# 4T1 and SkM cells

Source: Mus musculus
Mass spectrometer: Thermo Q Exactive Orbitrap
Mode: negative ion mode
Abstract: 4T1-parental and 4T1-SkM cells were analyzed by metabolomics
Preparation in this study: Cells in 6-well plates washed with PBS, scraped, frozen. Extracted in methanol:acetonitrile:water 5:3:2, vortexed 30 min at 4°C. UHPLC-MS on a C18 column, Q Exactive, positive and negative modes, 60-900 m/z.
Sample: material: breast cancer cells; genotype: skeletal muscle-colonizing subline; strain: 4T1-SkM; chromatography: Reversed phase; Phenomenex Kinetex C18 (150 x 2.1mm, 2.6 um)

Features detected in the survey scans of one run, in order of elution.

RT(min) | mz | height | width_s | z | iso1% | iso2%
1.51 | 158.943 | 3.1e3 | 4 | - | - | -
1.51 | 143.914 | 2.8e3 | 5 | - | - | -
1.51 | 102.026 | 2.7e3 | 5 | - | - | -
1.52 | 162.967 | 3.1e4 | 34 | - | - | -
1.52 | 302.066 | 8.1e3 | 2 | - | - | -
1.52 | 140.071 | 3.8e3 | 7 | - | - | -
1.52 | 144.029 | 2.5e3 | 4 | - | - | -
1.53 | 312.095 | 1.0e5 | 3 | 1 | 11 | -
1.53 | 134.046 | 8.5e4 | 5 | 1 | 5 | -
1.53 | 91.029 | 6.0e4 | 3 | - | - | -
1.53 | 326.111 | 3.3e4 | 3 | - | - | -
1.53 | 266.090 | 1.7e4 | 3 | - | - | -
1.53 | 153.030 | 6.8e3 | 42 | - | - | -
1.53 | 242.911 | 5.6e3 | 25 | - | - | -
1.53 | 141.985 | 4.9e3 | 25 | - | - | -
1.53 | 256.927 | 4.1e3 | 11 | - | - | -
1.53 | 223.118 | 3.8e3 | 10 | - | - | -
1.53 | 194.929 | 3.2e3 | 4 | - | - | -
1.53 | 76.002 | 3.1e3 | 8 | - | - | -
1.54 | 171.011 | 3.3e4 | 2 | - | - | -
1.54 | 120.923 | 5.0e3 | 25 | - | - | -
1.54 | 193.962 | 4.8e3 | 26 | - | - | -
1.54 | 163.039 | 4.0e3 | 5 | - | - | -
1.55 | 110.043 | 9.3e3 | 49 | - | - | -
1.55 | 121.030 | 8.5e3 | 10 | - | - | -
1.55 | 95.979 | 5.9e3 | 26 | - | - | -
1.55 | 179.947 | 5.1e3 | 29 | - | - | -
1.55 | 115.002 | 3.8e3 | 6 | - | - | -
1.55 | 184.097 | 3.6e3 | 2 | - | - | -
1.55 | 133.024 | 3.4e3 | 10 | - | - | -
1.56 | 128.979 | 9.0e3 | 37 | - | - | -
1.56 | 152.938 | 3.3e3 | 4 | - | - | -
1.56 | 83.000 | 3.2e3 | 4 | - | - | -
1.56 | 192.964 | 3.2e3 | 9 | - | - | -
1.57 | 243.909 | 2.6e4 | 41 | - | - | -
1.57 | 99.005 | 2.1e4 | 38 | - | - | -
1.57 | 151.050 | 7.6e3 | 48 | - | - | -
1.57 | 215.914 | 6.5e3 | 24 | - | - | -
1.57 | 140.071 | 4.1e3 | 9 | - | - | -
1.57 | 83.032 | 3.9e3 | 5 | - | - | -
1.57 | 174.863 | 3.8e3 | 6 | - | - | -
1.57 | 271.940 | 3.7e3 | 5 | - | - | -
1.57 | 144.074 | 3.4e3 | 4 | - | - | -
1.58 | 187.097 | 1.1e5 | 2 | - | - | -
1.58 | 229.155 | 1.6e4 | 4 | - | - | -
1.58 | 134.972 | 9.2e3 | 23 | - | - | -
1.58 | 150.030 | 9.0e3 | 49 | - | - | -
1.58 | 145.051 | 8.3e3 | 15 | - | - | -
1.58 | 66.008 | 6.3e3 | 37 | - | - | -
1.58 | 165.040 | 4.5e3 | 24 | - | - | -
1.58 | 100.984 | 1.9e4 | 32 | - | - | -
1.58 | 170.056 | 1.1e4 | 49 | - | - | -
1.58 | 196.905 | 5.0e3 | 26 | - | - | -
1.59 | 90.018 | 4.7e4 | 39 | - | - | -
1.59 | 69.016 | 1.0e4 | 55 | - | - | -
1.59 | 269.212 | 4.4e3 | 17 | - | - | -
1.59 | 144.044 | 4.2e3 | 6 | - | - | -
1.59 | 76.011 | 3.2e3 | 11 | - | - | -
1.59 | 168.077 | 3.0e3 | 4 | - | - | -
1.60 | 112.050 | 5.5e3 | 39 | - | - | -
1.60 | 123.008 | 5.4e3 | 19 | - | - | -
1.60 | 199.919 | 4.7e3 | 7 | - | - | -
1.60 | 125.023 | 4.6e3 | 12 | - | - | -
1.60 | 182.899 | 3.5e3 | 4 | - | - | -
1.60 | 97.028 | 3.5e3 | 5 | - | - | -
1.61 | 110.035 | 5.7e4 | 52 | - | - | -
1.61 | 158.006 | 3.6e3 | 8 | - | - | -
1.62 | 169.061 | 1.2e4 | 49 | - | - | -
1.62 | 126.018 | 7.1e3 | 42 | - | - | -
1.62 | 142.025 | 6.7e3 | 43 | - | - | -
1.62 | 168.040 | 6.2e3 | 31 | - | - | -
1.62 | 100.963 | 3.4e3 | 4 | - | - | -
1.62 | 130.013 | 2.8e3 | 4 | - | - | -
1.63 | 91.029 | 6.3e4 | 4 | - | - | -
1.63 | 116.034 | 5.1e4 | 50 | - | - | -
1.63 | 128.045 | 1.3e4 | 35 | - | - | -
1.63 | 156.920 | 9.0e3 | 27 | - | - | -
1.63 | 159.040 | 7.9e3 | 44 | - | - | -
1.63 | 79.029 | 6.6e3 | 40 | - | - | -
1.63 | 93.027 | 6.6e3 | 43 | - | - | -
1.63 | 94.040 | 6.0e3 | 43 | - | - | -
1.63 | 112.003 | 5.9e3 | 42 | - | - | -
1.63 | 144.040 | 5.3e3 | 32 | - | - | -
1.63 | 377.005 | 3.8e3 | 13 | - | - | -
1.63 | 108.027 | 3.5e3 | 6 | - | - | -
1.63 | 76.003 | 3.1e3 | 4 | - | - | -
1.64 | 74.023 | 1.1e5 | 51 | - | - | -
1.64 | 87.019 | 3.4e4 | 58 | - | - | -
1.64 | 72.008 | 3.1e4 | 58 | - | - | -
1.64 | 117.029 | 1.9e4 | 40 | - | - | -
1.64 | 131.045 | 1.3e4 | 39 | - | - | -
1.64 | 167.056 | 6.1e3 | 11 | - | - | -
1.64 | 167.045 | 4.7e3 | 15 | - | - | -
1.64 | 94.003 | 4.6e3 | 18 | - | - | -
1.64 | 171.040 | 4.4e3 | 6 | - | - | -
1.64 | 153.066 | 3.8e3 | 12 | - | - | -
1.64 | 186.051 | 3.5e3 | 9 | - | - | -
1.64 | 211.929 | 3.4e3 | 5 | - | - | -
1.64 | 189.863 | 3.3e3 | 4 | - | - | -
1.64 | 197.067 | 3.2e3 | 7 | - | - | -
1.65 | 139.014 | 5.2e3 | 19 | - | - | -
1.65 | 89.034 | 4.1e3 | 16 | - | - | -
1.65 | 246.937 | 4.1e3 | 3 | - | - | -
1.65 | 147.019 | 3.5e3 | 12 | - | - | -
1.65 | 102.063 | 2.6e3 | 3 | - | - | -
1.65 | 103.002 | 2.6e4 | 32 | - | - | -
1.65 | 136.006 | 4.5e3 | 26 | - | - | -
1.65 | 139.039 | 4.4e3 | 21 | - | - | -
1.66 | 112.039 | 1.3e4 | 59 | - | - | -
1.66 | 115.014 | 1.0e4 | 51 | - | - | -
1.66 | 141.055 | 9.8e3 | 46 | - | - | -
1.66 | 158.056 | 5.0e3 | 14 | - | - | -
1.66 | 164.949 | 4.7e3 | 10 | - | - | -
1.66 | 209.067 | 3.2e3 | 3 | - | - | -
1.66 | 150.055 | 3.0e3 | 3 | - | - | -
1.66 | 68.994 | 3.0e3 | 6 | - | - | -
1.66 | 158.045 | 3.0e3 | 9 | - | - | -
1.66 | 160.035 | 2.7e3 | 5 | - | - | -
1.67 | 143.070 | 5.5e4 | 40 | - | - | -
1.67 | 84.027 | 3.4e4 | 50 | - | - | -
1.67 | 84.019 | 1.2e4 | 47 | - | - | -
1.67 | 156.040 | 9.4e3 | 34 | - | - | -
1.67 | 85.039 | 9.3e3 | 12 | - | - | -
1.67 | 130.050 | 6.3e3 | 41 | - | - | -
1.67 | 191.947 | 5.8e3 | 27 | - | - | -
1.67 | 314.860 | 5.2e3 | 26 | - | - | -
1.67 | 126.038 | 3.6e3 | 7 | - | - | -
1.67 | 83.000 | 3.5e3 | 3 | - | - | -
1.67 | 168.102 | 3.5e3 | 4 | - | - | -
1.68 | 132.922 | 1.3e4 | 37 | - | - | -
1.68 | 173.056 | 6.8e3 | 44 | - | - | -
1.68 | 109.941 | 4.9e3 | 14 | - | - | -
1.68 | 142.061 | 3.9e3 | 17 | - | - | -
1.68 | 218.853 | 3.8e3 | 6 | - | - | -
1.68 | 149.023 | 3.3e3 | 6 | - | - | -
1.68 | 185.056 | 3.3e3 | 7 | - | - | -
1.69 | 140.045 | 4.4e4 | 50 | - | - | -
1.69 | 104.034 | 7.6e3 | 43 | - | - | -
1.69 | 181.072 | 3.7e3 | 14 | - | - | -
1.70 | 160.935 | 9.5e4 | 7 | - | - | -
1.70 | 82.028 | 8.6e4 | 50 | - | - | -
1.70 | 180.033 | 4.8e4 | 2 | - | - | -
1.70 | 148.051 | 4.3e4 | 49 | - | - | -
1.70 | 137.034 | 4.0e4 | 10 | - | - | -
1.70 | 134.035 | 3.4e4 | 50 | - | - | -
1.70 | 127.050 | 3.4e4 | 50 | - | - | -
1.70 | 121.039 | 2.9e4 | 50 | - | - | -
1.70 | 159.938 | 2.4e4 | 9 | - | - | -
1.70 | 139.050 | 2.0e4 | 49 | - | - | -
1.70 | 166.061 | 1.9e4 | 50 | - | - | -
1.70 | 184.097 | 1.6e4 | 2 | - | - | -
1.70 | 93.008 | 1.4e4 | 50 | - | - | -
1.70 | 65.997 | 1.3e4 | 51 | - | - | -
1.70 | 175.062 | 1.2e4 | 49 | - | - | -
1.70 | 178.061 | 1.1e4 | 48 | - | - | -
1.70 | 104.024 | 1.1e4 | 48 | - | - | -
1.70 | 193.072 | 9.9e3 | 48 | - | - | -
1.70 | 238.913 | 9.0e3 | 3 | - | - | -
1.70 | 162.066 | 8.1e3 | 22 | - | - | -
1.70 | 81.044 | 7.8e3 | 17 | - | - | -
1.70 | 111.055 | 7.6e3 | 44 | - | - | -
1.70 | 219.851 | 7.4e3 | 43 | - | - | -
1.70 | 189.077 | 7.2e3 | 4 | - | - | -
1.70 | 160.051 | 7.1e3 | 4 | - | - | -
1.70 | 151.061 | 5.8e3 | 26 | - | - | -
1.70 | 177.077 | 5.8e3 | 4 | - | - | -
1.70 | 133.040 | 5.8e3 | 41 | - | - | -
1.70 | 201.025 | 4.3e3 | 7 | - | - | -
1.70 | 184.072 | 4.1e3 | 17 | - | - | -
1.71 | 187.097 | 9.1e4 | 3 | - | - | -
1.71 | 91.029 | 7.4e4 | 4 | - | - | -
1.71 | 124.050 | 5.8e4 | 50 | - | - | -
1.71 | 293.151 | 4.4e4 | 2 | - | - | -
1.71 | 165.018 | 3.7e4 | 2 | - | - | -
1.71 | 132.056 | 3.2e4 | 4 | - | - | -
1.71 | 137.023 | 3.1e4 | 4 | - | - | -
1.71 | 120.055 | 3.0e4 | 4 | - | - | -
1.71 | 123.055 | 2.8e4 | 31 | - | - | -
1.71 | 244.119 | 2.6e4 | 2 | - | - | -
1.71 | 130.040 | 2.5e4 | 6 | - | - | -
1.71 | 138.066 | 2.1e4 | 48 | - | - | -
1.71 | 145.051 | 1.8e4 | 3 | - | - | -
1.71 | 150.066 | 1.7e4 | 16 | - | - | -
1.71 | 163.062 | 1.7e4 | 9 | - | - | -
1.71 | 107.035 | 1.6e4 | 4 | - | - | -
1.71 | 164.071 | 1.5e4 | 3 | - | - | -
1.71 | 105.044 | 1.4e4 | 16 | - | - | -
1.71 | 118.040 | 1.4e4 | 19 | - | - | -
1.71 | 94.028 | 1.2e4 | 47 | - | - | -
1.71 | 121.051 | 9.5e3 | 4 | - | - | -
1.71 | 163.039 | 6.6e3 | 4 | - | - | -
1.71 | 227.140 | 3.7e4 | 2 | - | - | -
1.71 | 247.119 | 3.2e4 | 2 | - | - | -
1.71 | 164.021 | 3.0e4 | 2 | - | - | -
1.71 | 133.051 | 1.8e4 | 4 | - | - | -
1.71 | 324.193 | 1.4e4 | 2 | - | - | -
1.71 | 259.119 | 1.4e4 | 4 | - | - | -
1.71 | 157.051 | 9.0e3 | 4 | - | - | -
1.71 | 135.055 | 6.3e3 | 10 | - | - | -
1.72 | 145.086 | 4.4e4 | 4 | - | - | -
1.72 | 199.097 | 2.7e4 | 4 | - | - | -
1.72 | 189.113 | 2.3e4 | 2 | - | - | -
1.72 | 197.081 | 1.2e4 | 3 | - | - | -
1.72 | 215.092 | 1.0e4 | 4 | - | - | -
1.72 | 217.108 | 9.3e3 | 6 | - | - | -
1.72 | 177.055 | 6.5e3 | 2 | - | - | -
1.72 | 147.067 | 6.2e3 | 4 | - | - | -
1.73 | 227.092 | 7.0e4 | 2 | - | - | -
1.73 | 274.166 | 4.1e4 | 3 | - | - | -
1.73 | 171.047 | 2.7e4 | 3 | - | - | -
1.73 | 245.139 | 1.6e4 | 6 | - | - | -
1.73 | 154.086 | 1.4e4 | 3 | - | - | -
1.73 | 173.081 | 1.3e4 | 6 | - | - | -
1.73 | 229.108 | 1.0e4 | 4 | - | - | -
1.73 | 153.091 | 9.9e3 | 3 | - | - | -
1.73 | 237.062 | 6.2e3 | 2 | - | - | -
1.73 | 185.092 | 6.0e3 | 6 | - | - | -
1.74 | 101.059 | 9.2e4 | 10 | - | - | -
1.74 | 135.044 | 8.8e4 | 3 | - | - | -
1.74 | 183.102 | 5.9e4 | 3 | - | - | -
1.74 | 244.155 | 5.1e4 | 2 | - | - | -
1.74 | 273.135 | 2.1e4 | 3 | - | - | -
1.74 | 125.096 | 2.0e4 | 4 | - | - | -
1.74 | 333.167 | 1.9e4 | 3 | - | - | -
1.74 | 257.140 | 1.9e4 | 4 | - | - | -
1.74 | 288.182 | 1.7e4 | 2 | - | - | -
1.74 | 155.107 | 1.7e4 | 5 | - | - | -
1.74 | 167.019 | 1.6e4 | 3 | - | - | -
1.74 | 258.171 | 1.5e4 | 3 | - | - | -
1.74 | 271.156 | 1.3e4 | 4 | - | - | -
1.74 | 255.124 | 1.1e4 | 4 | - | - | -
1.74 | 225.113 | 1.1e4 | 7 | - | - | -
1.74 | 231.160 | 1.1e4 | 2 | - | - | -
1.74 | 144.110 | 6.1e3 | 3 | - | - | -
1.74 | 116.042 | 5.8e3 | 7 | - | - | -
1.74 | 172.097 | 5.0e3 | 4 | - | - | -
1.75 | 287.150 | 4.4e4 | 2 | - | - | -
1.75 | 244.985 | 4.0e4 | 2 | - | - | -
1.75 | 227.041 | 3.5e4 | 4 | - | - | -
1.75 | 179.071 | 3.3e4 | 2 | - | - | -
1.75 | 275.150 | 2.9e4 | 2 | - | - | -
1.75 | 239.128 | 2.2e4 | 3 | - | - | -
1.75 | 243.124 | 1.4e4 | 5 | - | - | -
1.75 | 231.124 | 1.2e4 | 3 | - | - | -
1.75 | 258.135 | 1.1e4 | 3 | - | - | -
1.76 | 227.129 | 8.3e4 | 3 | 1 | 10 | -
1.76 | 241.574 | 7.3e4 | 2 | - | - | -
1.76 | 118.926 | 6.3e4 | 4 | - | - | -
1.76 | 127.112 | 3.9e4 | 2 | - | - | -
1.76 | 193.090 | 3.3e4 | 2 | - | - | -
1.76 | 183.138 | 2.1e4 | 3 | - | - | -
1.76 | 99.007 | 1.2e4 | 47 | - | - | -
1.76 | 169.122 | 1.2e4 | 5 | - | - | -
1.76 | 171.077 | 1.1e4 | 5 | - | - | -
1.77 | 249.078 | 9.2e4 | 1 | - | - | -
1.77 | 497.167 | 7.5e4 | 1 | - | - | -
1.77 | 167.107 | 2.4e4 | 3 | - | - | -
1.77 | 269.140 | 2.0e4 | 5 | - | - | -
1.77 | 141.127 | 1.9e4 | 2 | - | - | -
1.77 | 233.121 | 1.7e4 | 2 | - | - | -
1.77 | 165.055 | 1.6e4 | 2 | - | - | -
1.77 | 162.055 | 1.2e4 | 57 | - | - | -
1.77 | 161.935 | 1.1e4 | 9 | - | - | -
1.77 | 255.088 | 1.1e5 | 2 | 2 | 35 | -
1.77 | 140.985 | 8.8e4 | 55 | - | - | -
1.77 | 115.919 | 8.3e4 | 29 | - | - | -
1.77 | 168.102 | 7.4e4 | 2 | - | - | -
1.77 | 573.232 | 6.4e4 | 1 | - | - | -
1.77 | 73.028 | 3.8e4 | 49 | - | - | -
1.77 | 369.228 | 3.7e4 | 4 | - | - | -
1.77 | 342.001 | 3.6e4 | 5 | - | - | -
1.77 | 235.101 | 3.1e4 | 5 | - | - | -
1.77 | 161.063 | 2.8e4 | 5 | - | - | -
1.77 | 76.968 | 1.9e4 | 3 | - | - | -
1.77 | 391.209 | 1.6e4 | 2 | - | - | -
1.77 | 279.126 | 1.4e4 | 4 | - | - | -
1.77 | 344.979 | 1.3e4 | 2 | - | - | -
1.77 | 281.143 | 1.0e4 | 2 | - | - | -
1.77 | 144.066 | 9.1e3 | 6 | - | - | -
1.77 | 139.075 | 7.9e3 | 5 | - | - | -
1.78 | 175.079 | 7.5e4 | 4 | - | - | -
1.78 | 157.068 | 6.6e4 | 4 | - | - | -
1.78 | 301.166 | 4.8e4 | 2 | - | - | -
1.78 | 221.085 | 3.7e4 | 2 | - | - | -
1.78 | 262.096 | 3.6e4 | 2 | - | - | -
1.78 | 93.000 | 3.4e4 | 7 | - | - | -
1.78 | 319.044 | 3.2e4 | 6 | - | - | -
1.78 | 177.094 | 2.4e4 | 3 | - | - | -
1.78 | 289.166 | 2.3e4 | 1 | - | - | -
1.78 | 341.003 | 2.3e4 | 6 | - | - | -
1.78 | 197.154 | 1.9e4 | 4 | - | - | -
1.78 | 305.033 | 1.9e4 | 2 | - | - | -
1.78 | 247.137 | 1.8e4 | 3 | - | - | -
1.78 | 159.065 | 1.0e4 | 10 | - | - | -
1.78 | 124.039 | 9.2e3 | 56 | - | - | -
1.78 | 383.010 | 9.2e3 | 2 | - | - | -
1.78 | 200.137 | 8.8e3 | 4 | - | - | -
1.79 | 249.153 | 8.0e4 | 1 | - | - | -
1.79 | 313.129 | 6.7e4 | 3 | - | - | -
1.79 | 180.972 | 4.0e4 | 9 | - | - | -
1.79 | 465.145 | 3.1e4 | 2 | - | - | -
1.79 | 155.143 | 2.4e4 | 3 | - | - | -
1.79 | 411.188 | 2.1e4 | 2 | - | - | -
1.79 | 185.081 | 2.0e4 | 3 | - | - | -
1.79 | 479.161 | 2.0e4 | 2 | - | - | -
1.79 | 289.130 | 1.3e4 | 2 | - | - | -
1.79 | 137.060 | 9.3e3 | 4 | - | - | -
1.79 | 125.060 | 8.0e3 | 12 | - | - | -
1.79 | 334.260 | 7.6e3 | 2 | - | - | -
1.79 | 408.990 | 6.0e3 | 2 | - | - | -
1.79 | 118.926 | 9.9e4 | 2 | - | - | -
1.79 | 223.100 | 7.3e4 | 4 | - | - | -
1.79 | 155.001 | 6.0e4 | 56 | - | - | -
1.79 | 125.899 | 3.3e4 | 3 | - | - | -
1.79 | 337.055 | 2.4e4 | 5 | - | - | -
1.79 | 311.080 | 1.3e4 | 6 | - | - | -
1.79 | 219.175 | 7.8e3 | 10 | - | - | -
1.80 | 184.915 | 2.1e4 | 17 | - | - | -
1.80 | 169.159 | 2.1e4 | 4 | - | - | -
1.80 | 289.084 | 1.6e4 | 4 | - | - | -
1.80 | 99.044 | 1.5e4 | 10 | - | - | -
1.80 | 88.011 | 1.1e4 | 4 | - | - | -
1.80 | 361.081 | 1.0e4 | 4 | - | - | -
1.80 | 259.155 | 9.7e3 | 7 | - | - | -
1.80 | 353.031 | 9.9e4 | 2 | 1 | 14 | 38
1.80 | 377.021 | 9.6e4 | 3 | 1 | 24 | 14
1.80 | 360.130 | 8.7e4 | 1 | - | - | -
1.80 | 302.074 | 8.7e4 | 4 | - | - | -
1.80 | 144.922 | 8.6e4 | 6 | - | - | -
1.80 | 377.076 | 8.0e4 | 3 | 1 | 16 | -
1.80 | 114.933 | 7.4e4 | 18 | - | - | -
1.80 | 365.122 | 7.0e4 | 2 | - | - | -
1.80 | 411.127 | 6.7e4 | 1 | - | - | -
1.80 | 82.953 | 5.7e4 | 13 | - | - | -
1.80 | 339.090 | 5.7e4 | 1 | - | - | -
1.80 | 194.988 | 5.6e4 | 2 | - | - | -
1.80 | 387.165 | 5.5e4 | 1 | - | - | -
1.80 | 128.958 | 5.3e4 | 9 | - | - | -
1.80 | 329.110 | 5.3e4 | 4 | - | - | -
1.80 | 367.031 | 4.7e4 | 4 | - | - | -
1.80 | 85.028 | 4.1e4 | 2 | - | - | -
1.80 | 425.144 | 3.8e4 | 1 | - | - | -
1.80 | 453.212 | 3.3e4 | 1 | - | - | -
1.80 | 349.106 | 3.2e4 | 2 | - | - | -
1.80 | 379.138 | 3.0e4 | 1 | - | - | -
1.80 | 545.205 | 2.9e4 | 2 | - | - | -
1.80 | 104.953 | 2.8e4 | 12 | - | - | -
1.80 | 394.975 | 2.8e4 | 2 | - | - | -
1.80 | 84.950 | 2.6e4 | 7 | - | - | -
1.80 | 82.040 | 2.4e4 | 55 | - | - | -
1.80 | 127.896 | 2.2e4 | 8 | - | - | -
1.80 | 381.048 | 2.1e4 | 2 | - | - | -
1.80 | 321.081 | 2.0e4 | 5 | - | - | -
1.80 | 255.160 | 1.9e4 | 5 | - | - | -
1.80 | 323.039 | 1.9e4 | 5 | - | - | -
1.80 | 380.051 | 1.8e4 | 1 | - | - | -
1.80 | 268.072 | 1.8e4 | 3 | - | - | -
1.80 | 243.071 | 1.7e4 | 5 | - | - | -
1.80 | 158.126 | 1.6e4 | 26 | - | - | -
1.80 | 147.945 | 1.5e4 | 13 | - | - | -
1.80 | 305.161 | 1.5e4 | 7 | - | - | -
1.80 | 198.931 | 1.4e4 | 2 | - | - | -
1.80 | 289.077 | 1.3e4 | 5 | - | - | -
1.80 | 134.956 | 1.3e4 | 5 | - | - | -
1.80 | 227.122 | 1.2e4 | 5 | - | - | -
1.80 | 181.086 | 1.1e4 | 8 | - | - | -
1.80 | 209.118 | 9.3e3 | 2 | - | - | -
1.81 | 301.041 | 7.9e4 | 4 | - | - | -
1.81 | 359.136 | 6.5e4 | 3 | - | - | -
1.81 | 73.028 | 4.0e4 | 9 | - | - | -
1.81 | 85.028 | 3.1e4 | 3 | - | - | -
1.81 | 281.088 | 2.6e4 | 5 | - | - | -
1.81 | 375.214 | 2.0e4 | 2 | - | - | -
1.81 | 373.150 | 1.9e4 | 2 | - | - | -
1.81 | 237.116 | 1.7e4 | 6 | - | - | -
1.81 | 155.873 | 1.4e4 | 4 | - | - | -
1.81 | 136.039 | 1.3e4 | 9 | - | - | -
1.81 | 101.932 | 1.3e4 | 3 | - | - | -
1.81 | 131.034 | 1.3e4 | 11 | - | - | -
1.81 | 434.991 | 1.2e4 | 3 | - | - | -
1.81 | 359.011 | 1.2e4 | 4 | - | - | -
1.81 | 111.007 | 1.1e4 | 13 | - | - | -
1.81 | 351.052 | 9.5e3 | 4 | - | - | -
1.81 | 207.051 | 8.4e3 | 20 | - | - | -
1.81 | 139.039 | 6.6e3 | 3 | - | - | -
1.82 | 276.053 | 8.7e4 | 5 | - | - | -
1.82 | 135.970 | 5.2e4 | 13 | - | - | -
1.82 | 76.968 | 5.1e4 | 5 | - | - | -
1.82 | 209.085 | 4.9e4 | 5 | - | - | -
1.82 | 353.070 | 4.5e4 | 6 | - | - | -
1.82 | 105.018 | 4.3e4 | 10 | - | - | -
1.82 | 155.082 | 3.0e4 | 4 | - | - | -
1.82 | 152.967 | 2.6e4 | 5 | - | - | -
1.82 | 162.019 | 2.1e4 | 5 | - | - | -
1.82 | 327.164 | 2.1e4 | 3 | - | - | -
1.82 | 303.182 | 1.9e4 | 2 | - | - | -
1.82 | 261.153 | 1.8e4 | 5 | - | - | -
1.82 | 267.160 | 1.8e4 | 3 | - | - | -
1.82 | 423.027 | 1.8e4 | 3 | - | - | -
1.82 | 132.867 | 1.5e4 | 9 | - | - | -
